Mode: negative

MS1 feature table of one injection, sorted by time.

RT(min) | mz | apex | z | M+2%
7.92 | 118.923 | 5.1e0 | - | -
7.93 | 135.908 | 6.9e0 | - | -
7.93 | 171.942 | 5.4e0 | - | -
7.94 | 125.929 | 2.2e1 | - | -
7.95 | 101.940 | 1.6e1 | - | -
7.95 | 217.863 | 9.9e0 | - | -
7.97 | 117.930 | 2.8e1 | - | -
7.98 | 144.929 | 2.3e1 | - | -
7.98 | 160.903 | 8.1e0 | - | -
7.98 | 288.785 | 5.1e0 | - | -
8.00 | 235.935 | 6.1e0 | - | -
8.01 | 102.950 | 3.8e1 | - | -
8.01 | 146.940 | 2.3e1 | - | -
8.01 | 114.940 | 2.0e1 | - | -
8.02 | 101.945 | 1.5e1 | - | -
8.02 | 190.928 | 1.5e1 | - | -
8.02 | 272.792 | 9.1e0 | - | -
8.03 | 123.904 | 5.1e0 | - | -
8.04 | 171.938 | 6.1e0 | - | -
8.05 | 172.867 | 1.3e1 | - | -
8.05 | 112.991 | 7.1e0 | - | -
8.07 | 145.934 | 2.7e1 | - | -
8.10 | 217.865 | 9.1e0 | - | -
8.10 | 105.939 | 4.1e0 | - | -
8.11 | 114.937 | 1.4e1 | - | -
8.11 | 125.878 | 5.1e0 | - | -
8.12 | 517.106 | 1.0e1 | - | -
8.12 | 352.855 | 7.1e0 | - | -
8.13 | 229.021 | 3.0e0 | - | -
8.13 | 146.939 | 2.7e1 | - | -
8.13 | 634.015 | 6.1e0 | - | -
8.14 | 206.974 | 4.4e1 | - | -
8.14 | 183.017 | 1.4e1 | - | -
8.14 | 118.996 | 8.8e0 | - | -
8.14 | 138.018 | 4.1e0 | - | -
8.16 | 104.927 | 4.1e0 | - | -
8.17 | 144.925 | 2.3e1 | - | -
8.18 | 178.981 | 1.5e1 | - | -
8.19 | 199.854 | 7.1e0 | - | -
8.20 | 112.986 | 1.0e1 | - | -
8.21 | 134.993 | 1.2e1 | - | -
8.21 | 517.109 | 1.0e1 | - | -
8.22 | 218.872 | 1.5e1 | - | -
8.22 | 134.901 | 1.0e1 | - | -
8.22 | 379.782 | 6.1e0 | - | -
8.23 | 162.989 | 1.6e1 | - | -
8.24 | 562.097 | 2.2e1 | - | -
8.25 | 476.104 | 6.1e0 | - | -
8.26 | 378.778 | 6.1e0 | - | -
8.27 | 115.923 | 5.2e1 | - | -
8.27 | 183.019 | 1.4e1 | - | -
8.28 | 146.942 | 1.9e1 | - | -
8.28 | 125.934 | 1.6e1 | - | -
8.28 | 118.927 | 1.0e1 | - | -
8.29 | 145.936 | 2.1e1 | - | -
8.30 | 171.934 | 7.1e0 | - | -
8.30 | 180.907 | 4.1e0 | - | -
8.30 | 171.873 | 9.1e0 | - | -
8.30 | 187.981 | 5.5e0 | - | -
8.30 | 748.559 | 3.0e0 | - | -
8.31 | 103.922 | 2.0e1 | - | -
8.31 | 173.875 | 2.0e1 | - | -
8.31 | 190.927 | 1.2e1 | - | -
8.32 | 178.981 | 1.4e1 | - | -
8.33 | 174.879 | 1.6e1 | - | -
8.35 | 262.863 | 1.7e1 | - | -
8.35 | 127.928 | 6.0e0 | - | -
8.35 | 110.953 | 5.1e0 | - | -
8.36 | 134.992 | 1.4e1 | - | -
8.36 | 118.995 | 8.9e0 | - | -
8.37 | 117.931 | 3.1e1 | - | -
8.37 | 134.987 | 1.5e1 | - | -
8.38 | 330.979 | 5.1e0 | - | -
8.40 | 163.913 | 6.4e0 | - | -
8.41 | 223.036 | 1.4e1 | - | -
8.41 | 142.939 | 6.1e0 | - | -
8.41 | 278.849 | 4.1e0 | - | -
8.42 | 114.939 | 1.8e1 | - | -
8.42 | 128.928 | 9.1e0 | - | -
8.43 | 135.902 | 9.1e0 | - | -
8.46 | 145.930 | 2.1e1 | - | -
8.46 | 123.905 | 6.1e0 | - | -
8.46 | 127.871 | 4.9e0 | - | -
8.47 | 218.870 | 1.9e1 | - | -
8.48 | 160.908 | 6.1e0 | - | -
8.49 | 144.925 | 2.7e1 | - | -
8.49 | 162.987 | 1.5e1 | - | -
8.49 | 187.850 | 1.3e1 | - | -
8.49 | 511.268 | 1.1e1 | - | -
8.50 | 146.938 | 2.4e1 | - | -
8.50 | 190.926 | 1.3e1 | - | -
8.50 | 187.974 | 8.5e0 | - | -
8.51 | 186.883 | 6.1e0 | - | -
8.52 | 129.927 | 4.5e0 | - | -
8.52 | 173.874 | 2.1e1 | - | -
8.54 | 134.989 | 1.5e1 | - | -
8.55 | 117.932 | 2.3e1 | - | -
8.55 | 118.997 | 8.8e0 | - | -
8.55 | 146.888 | 5.1e0 | - | -
8.55 | 848.504 | 4.1e0 | - | -
